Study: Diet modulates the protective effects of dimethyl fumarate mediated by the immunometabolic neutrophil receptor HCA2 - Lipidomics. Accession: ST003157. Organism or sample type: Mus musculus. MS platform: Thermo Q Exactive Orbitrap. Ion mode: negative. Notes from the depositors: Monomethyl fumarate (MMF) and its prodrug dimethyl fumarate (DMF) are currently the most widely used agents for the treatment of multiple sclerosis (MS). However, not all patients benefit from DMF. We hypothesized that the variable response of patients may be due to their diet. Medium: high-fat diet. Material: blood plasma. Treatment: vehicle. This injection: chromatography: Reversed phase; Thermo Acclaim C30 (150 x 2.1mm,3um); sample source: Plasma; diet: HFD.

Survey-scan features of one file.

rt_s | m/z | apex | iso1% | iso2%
701 | 1920.1763 | 3.8e5 | 131 | 69
701 | 2619.7928 | 3.5e5 | 208 | -
701 | 1714.1205 | 3.4e5 | 104 | -
701 | 1690.2045 | 3.4e5 | 102 | -
701 | 1676.2210 | 2.6e5 | 116 | 77
701 | 2638.7741 | 2.3e5 | 97 | 103
701 | 2687.7866 | 2.2e5 | 157 | -
701 | 1989.1656 | 1.7e5 | - | -
701 | 728.5599 | 1.7e5 | - | -
701 | 2757.7738 | 1.5e5 | - | -
701 | 1652.2203 | 1.3e5 | - | -
701 | 1723.1961 | 1.1e5 | - | -
701 | 1826.1741 | 7.8e4 | - | -
704 | 2527.8126 | 6.0e5 | 165 | -
704 | 962.6110 | 4.1e5 | 69 | -
704 | 2571.7912 | 4.1e5 | 82 | 57
704 | 2595.8001 | 4.0e5 | 165 | -
704 | 897.5970 | 4.0e5 | - | -
704 | 758.5711 | 3.8e5 | 59 | -
704 | 880.6814 | 3.6e5 | - | -
704 | 913.5809 | 3.3e5 | - | -
704 | 2663.7837 | 2.7e5 | 160 | -
704 | 938.5666 | 2.2e5 | 68 | 59
704 | 2478.8019 | 2.1e5 | 117 | 71
704 | 2546.7894 | 2.0e5 | 84 | 63
704 | 2731.7670 | 1.5e5 | 147 | -
704 | 880.7492 | 1.5e5 | - | -
704 | 2613.7684 | 1.3e5 | 122 | 87
704 | 1006.5544 | 1.2e5 | - | -
704 | 1750.1739 | 1.2e5 | 102 | -
704 | 1078.5564 | 1.0e5 | - | -
708 | 1828.1889 | 7.9e5 | 116 | 75
708 | 1472.8836 | 7.7e5 | 90 | 38
708 | 1610.1524 | 7.0e5 | 103 | -
708 | 1736.1981 | 6.5e5 | 78 | 47
708 | 1586.1520 | 4.5e5 | 94 | 55
708 | 1896.1766 | 4.0e5 | 102 | 80
708 | 1804.1834 | 3.7e5 | 82 | 47
708 | 856.5233 | 3.2e5 | - | -
708 | 900.6331 | 3.0e5 | 51 | -
708 | 846.5792 | 2.6e5 | - | -
708 | 800.5611 | 2.0e5 | - | -
708 | 1030.5989 | 1.7e5 | - | -
708 | 1712.1849 | 1.4e5 | - | -
708 | 1010.5650 | 1.3e5 | - | -
708 | 886.5840 | 1.3e5 | 82 | -
708 | 873.6710 | 1.3e5 | - | -
708 | 1914.1549 | 9.9e4 | 83 | -
708 | 1002.5373 | 9.3e4 | - | -
708 | 2682.7594 | 9.1e4 | - | -
708 | 1845.1665 | 8.2e4 | 171 | -
708 | 2593.7482 | 7.8e4 | - | -
711 | 841.6467 | 6.8e5 | 67 | -
711 | 910.5206 | 3.8e5 | 48 | -
711 | 1872.1735 | 2.2e5 | 78 | 58
711 | 978.5076 | 2.1e5 | - | -
711 | 1600.1918 | 1.9e5 | 79 | -
711 | 1964.1650 | 1.9e5 | 95 | 80
711 | 2708.7692 | 1.7e5 | 101 | -
711 | 835.6069 | 1.6e5 | - | -
711 | 1674.2061 | 1.5e5 | - | -
711 | 1098.5869 | 1.5e5 | - | -
711 | 1779.1825 | 1.4e5 | 79 | 64
711 | 1940.1593 | 1.3e5 | 71 | -
711 | 2033.1559 | 1.1e5 | 65 | -
711 | 1651.2096 | 1.1e5 | - | -
711 | 2776.7590 | 8.9e4 | - | -
711 | 1862.1462 | 7.2e4 | - | -
715 | 1060.5713 | 6.3e5 | 61 | 23
715 | 1152.5595 | 4.7e5 | 53 | -
715 | 1128.5582 | 3.4e5 | 64 | -
715 | 906.5858 | 3.0e5 | 49 | -
715 | 852.5781 | 2.9e5 | 63 | -
715 | 1220.5472 | 2.2e5 | 68 | -
715 | 1288.5353 | 1.2e5 | - | -
715 | 1742.1981 | 8.8e4 | - | -
718 | 704.5617 | 7.2e5 | 43 | 10
718 | 686.5747 | 5.0e5 | 50 | -
718 | 640.5692 | 2.9e5 | 50 | -
718 | 1602.2045 | 2.5e5 | 89 | 53
718 | 1034.5561 | 2.3e5 | 59 | -
718 | 1626.2063 | 2.1e5 | 97 | 56
718 | 832.5700 | 2.1e5 | - | -
718 | 878.5548 | 2.0e5 | 51 | -
718 | 900.5515 | 1.5e5 | - | -
718 | 1739.1974 | 1.4e5 | - | -
718 | 1576.1900 | 1.3e5 | 130 | 68
718 | 974.5732 | 1.2e5 | - | -
718 | 1645.1954 | 1.2e5 | 97 | -
718 | 892.6463 | 1.1e5 | 67 | -
718 | 1672.1933 | 1.1e5 | 62 | -
718 | 1713.1730 | 9.8e4 | - | -
718 | 968.5407 | 9.8e4 | - | -
718 | 914.5672 | 9.6e4 | - | -
718 | 1042.5611 | 9.3e4 | - | -
718 | 1070.5263 | 7.2e4 | - | -
718 | 1077.5630 | 6.5e4 | - | -
721 | 908.6406 | 2.9e5 | 69 | -
721 | 1196.5461 | 2.0e5 | 57 | -
721 | 1680.2251 | 1.3e5 | 102 | 91
721 | 1749.2165 | 1.0e5 | 92 | -
721 | 780.5663 | 9.4e4 | 79 | 51
721 | 1740.1791 | 9.0e4 | - | -
721 | 1942.1582 | 8.3e4 | - | -
721 | 1875.1678 | 8.0e4 | - | -
721 | 1886.1646 | 7.8e4 | 77 | -
721 | 850.5617 | 7.0e4 | - | -
724 | 1466.8762 | 8.0e5 | 86 | 38
724 | 858.5857 | 7.7e5 | 55 | -
724 | 1004.5857 | 5.9e5 | 57 | 22
724 | 808.5875 | 5.4e5 | 53 | -
724 | 926.5707 | 5.1e5 | 55 | 21
724 | 994.5579 | 4.0e5 | 55 | -
724 | 1062.5451 | 2.9e5 | 48 | -
724 | 815.6328 | 2.0e5 | - | -
724 | 1130.5313 | 1.9e5 | 52 | -
724 | 674.5153 | 1.3e5 | - | -
724 | 1534.8630 | 9.2e4 | - | -
724 | 1614.2054 | 8.6e4 | 93 | -
724 | 1818.2003 | 8.5e4 | - | -
724 | 1332.5199 | 7.0e4 | - | -
727 | 1072.5733 | 3.9e5 | 55 | 22
727 | 1140.5613 | 2.4e5 | 60 | -
727 | 905.6786 | 1.9e5 | 53 | -
727 | 1208.5501 | 1.6e5 | 49 | -
727 | 1102.5426 | 1.4e5 | 60 | -
727 | 740.6078 | 1.3e5 | - | -
727 | 786.6138 | 1.3e5 | 50 | -
727 | 1264.5332 | 1.3e5 | 71 | -
727 | 1198.5190 | 1.2e5 | 45 | -
727 | 1058.5593 | 9.8e4 | - | -
727 | 991.5751 | 9.5e4 | - | -
727 | 1276.5378 | 9.2e4 | - | -
727 | 1266.5051 | 7.3e4 | 66 | -
727 | 1126.5476 | 6.4e4 | - | -
727 | 1145.5500 | 5.5e4 | - | -
727 | 1334.4971 | 5.0e4 | - | -
727 | 1809.1477 | 4.9e4 | - | -
730 | 860.5462 | 7.3e5 | 56 | -
730 | 928.5344 | 3.7e5 | 65 | -
730 | 996.5210 | 2.6e5 | 63 | -
730 | 772.6342 | 1.3e5 | - | -
730 | 1170.5313 | 9.5e4 | 69 | -
730 | 1238.5165 | 6.6e4 | 54 | -
730 | 885.6047 | 6.4e4 | - | -
730 | 890.5889 | 5.7e4 | - | -
730 | 968.5813 | 4.6e4 | - | -
733 | 768.5201 | 1.9e5 | 50 | -
733 | 836.5451 | 1.5e5 | - | -
733 | 1065.5102 | 1.1e5 | - | -
733 | 756.5935 | 1.0e5 | - | -
733 | 818.6291 | 9.0e4 | - | -
733 | 588.8999 | 7.1e4 | - | -
733 | 872.5647 | 5.3e4 | - | -
736 | 912.5391 | 6.4e5 | 49 | -
736 | 980.5270 | 4.5e5 | 56 | -
736 | 1048.5148 | 3.0e5 | - | -
736 | 738.5109 | 2.4e5 | 48 | -
736 | 902.5580 | 1.8e5 | 56 | -
736 | 970.5474 | 8.8e4 | - | -
736 | 934.6183 | 8.8e4 | - | -
739 | 786.5676 | 8.2e5 | 52 | -
739 | 866.6313 | 6.9e5 | 55 | -
739 | 1116.5604 | 2.6e5 | 46 | -
739 | 1112.5642 | 1.4e5 | 51 | -
739 | 1184.5483 | 1.3e5 | 61 | -
739 | 1180.5521 | 9.5e4 | - | -
742 | 908.6026 | 6.7e5 | 53 | 17
742 | 980.5848 | 6.3e5 | 52 | -
742 | 814.6001 | 4.4e5 | 47 | -
742 | 1048.5735 | 3.5e5 | 61 | 15
742 | 976.5900 | 3.1e5 | 72 | -
742 | 1044.5768 | 2.0e5 | 57 | -
742 | 704.5135 | 1.3e5 | - | -
742 | 1252.5350 | 7.7e4 | - | -
742 | 854.6299 | 7.0e4 | - | -
742 | 903.5127 | 4.1e4 | - | -
746 | 1616.8659 | 8.3e5 | 86 | 44
746 | 954.5097 | 6.2e5 | 54 | 15
746 | 780.5941 | 5.6e5 | 61 | 15
746 | 870.6700 | 4.9e5 | 50 | -
746 | 1514.8841 | 4.3e5 | 169 | -
746 | 293.1762 | 4.2e5 | 25 | -
746 | 1588.1693 | 4.2e5 | 92 | 52
746 | 1549.3802 | 4.2e5 | 59 | -
746 | 2318.5072 | 3.8e5 | 143 | -
746 | 2280.4943 | 3.2e5 | 115 | 87
746 | 824.6645 | 3.2e5 | - | -
746 | 896.4762 | 3.0e5 | 64 | -
746 | 764.5270 | 2.9e5 | 38 | -
746 | 982.6934 | 2.7e5 | 68 | -
746 | 1022.4979 | 2.7e5 | 55 | -
746 | 1583.3750 | 2.5e5 | 55 | -
746 | 835.5256 | 2.5e5 | - | -
746 | 896.6413 | 2.4e5 | - | -
746 | 1550.1539 | 2.3e5 | 97 | -
746 | 1656.1507 | 2.3e5 | 66 | -
746 | 1522.9007 | 2.1e5 | - | -
746 | 808.5061 | 2.1e5 | 32 | -
746 | 1583.8753 | 2.0e5 | - | -
